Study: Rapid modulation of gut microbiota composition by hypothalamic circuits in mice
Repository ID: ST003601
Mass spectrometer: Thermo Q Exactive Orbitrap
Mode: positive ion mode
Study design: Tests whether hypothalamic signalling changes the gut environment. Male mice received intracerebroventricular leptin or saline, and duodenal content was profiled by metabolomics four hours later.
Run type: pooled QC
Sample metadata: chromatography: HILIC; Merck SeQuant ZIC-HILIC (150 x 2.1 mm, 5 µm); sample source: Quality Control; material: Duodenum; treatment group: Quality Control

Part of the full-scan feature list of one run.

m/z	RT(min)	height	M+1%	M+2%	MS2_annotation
137.0458	13.07	2.7e6	-	-
64.0160	13.12	2.8e6	-	-
114.0663	13.17	1.2e8	5	-	C4H8N3O+
90.0914	13.17	4.8e6	-	-
64.0160	13.17	3.1e6	-	-
90.0550	13.23	2.2e7	-	-
104.0706	13.23	2.1e6	-	-
269.1607	13.28	1.2e7	12	-
258.1101	13.44	8.5e8	9	1
83.0604	13.44	8.3e7	5	-
515.2129	13.44	5.7e7	17	4	C16H41N2O12P2+
81.0448	13.44	1.8e7	-	-	C4H5N2+
280.0917	13.44	1.3e7	8	2
772.3154	13.44	4.7e6	-	-
537.1947	13.44	4.5e6	17	-	C16H40N2NaO12P2+
296.0655	13.44	2.2e6	-	-	C8H20NO6P [M+K]+
258.0960	13.49	5.6e6	-	-
258.1215	13.49	2.5e6	-	-
124.9991	13.49	2.4e6	-	-
259.1078	13.49	2.4e6	-	-
64.5264	13.49	2.0e6	-	-
81.0448	13.65	1.7e7	-	-
83.0604	13.70	6.6e7	-	-
90.0914	13.70	5.4e6	-	-
120.0655	13.70	2.6e6	-	-
132.0768	13.70	2.6e6	4	-
269.1605	13.70	2.0e6	14	-
90.0550	13.87	1.5e7	-	-
90.0914	14.08	5.2e6	-	-
151.0615	14.08	3.3e6	-	-	C6H7N4O+
64.0160	14.08	2.8e6	-	-
105.0424	14.08	2.2e6	-	-	C4H6N2Na+
83.0604	14.13	5.8e7	-	-
81.0449	14.29	1.5e7	-	-
95.0604	14.34	5.7e6	-	-	C5H7N2+
151.0615	14.40	4.9e6	-	-	C6H7N4O+
137.0458	14.40	2.0e6	-	-
184.0735	14.61	2.8e8	5	1	C5H15NO4P+
367.1392	14.61	3.7e7	10	2
550.2053	14.61	3.6e6	14	-
90.0551	14.66	9.4e6	-	-
206.0552	14.66	4.5e6	4	-
83.0604	14.72	6.8e7	4	-
151.0615	14.72	4.7e6	-	-	C6H7N4O+
84.0637	14.72	3.2e6	-	-
74.0601	14.72	2.4e6	-	-
90.0550	14.82	2.0e7	9	1
198.1237	14.82	2.1e6	9	-	C9H16N3O2+
255.1450	14.87	5.6e6	11	-
132.1019	14.93	3.2e7	7	-
116.0706	14.93	1.7e7	5	-
81.0448	14.93	1.7e7	-	-	C4H5N2+
203.1502	14.93	8.5e6	8	-	C8H19N4O2+
95.0604	14.93	6.3e6	-	-	C5H7N2+
150.0584	14.93	5.6e6	-	-	Methionine, C5H11NO2S [M+H]+
122.0844	14.93	3.6e6	-	-
120.0655	14.93	3.3e6	-	-
139.1191	14.93	2.4e6	-	-
104.0706	14.93	2.4e6	-	-	C4H10NO2+
322.1871	14.93	2.1e6	16	-
100.0757	15.09	2.1e6	-	-
151.0615	15.19	6.4e6	-	-	C6H7N4O+
137.0458	15.19	3.0e6	-	-
116.0706	15.30	3.9e6	-	-
292.2018	15.52	4.9e6	16	-	C16H26N3O2+
260.1967	15.52	3.6e6	12	-	H-Lys-Leu-OH, C12H25N3O3 [M+H]+
288.2028	15.57	2.8e6	15	-	C12H26N5O3+
90.0550	15.62	1.0e7	-	-
116.0705	15.84	4.1e6	-	-
255.1449	15.84	2.0e6	-	-
95.0604	15.89	5.7e6	-	-	C5H7N2+
90.0914	15.89	5.0e6	-	-
170.0923	15.89	4.5e6	8	1
100.0757	15.89	2.1e6	-	-
132.1019	16.00	1.5e7	-	-
260.1966	16.00	2.9e6	12	-
116.0706	16.05	3.1e6	-	-
259.0857	16.05	2.5e6	8	-	C9H15N4O3S+
156.0768	16.11	1.0e8	6	-	histidine, C6H9N3O2 [M+H]+
165.0879	16.11	2.5e7	0	-
110.0713	16.11	3.5e6	6	-	C5H8N3+
178.0586	16.16	2.1e6	6	-
83.0604	16.22	6.0e7	0	-
81.0448	16.22	1.4e7	-	-	C4H5N2+
115.0696	16.22	3.1e6	-	-
64.0160	16.27	2.5e6	-	-
95.0604	16.38	5.6e6	-	-	C5H7N2+
84.0637	16.38	2.9e6	-	-
105.0424	16.38	2.1e6	-	-	C4H6N2Na+
90.0550	16.43	1.0e7	-	-
90.0914	16.43	5.0e6	-	-
175.1190	16.48	8.9e7	7	-	Arginine, C6H14N4O2 [M+H]+
185.1272	16.48	4.6e6	-	-
116.0706	16.48	3.6e6	-	-
132.1019	16.59	1.6e7	-	-
90.0550	16.59	1.1e7	-	-
76.0394	16.59	2.2e6	-	-
83.0604	16.81	4.9e7	-	-
227.1138	16.81	5.3e6	9	-	C9H15N4O3+
90.0913	16.81	4.5e6	-	-
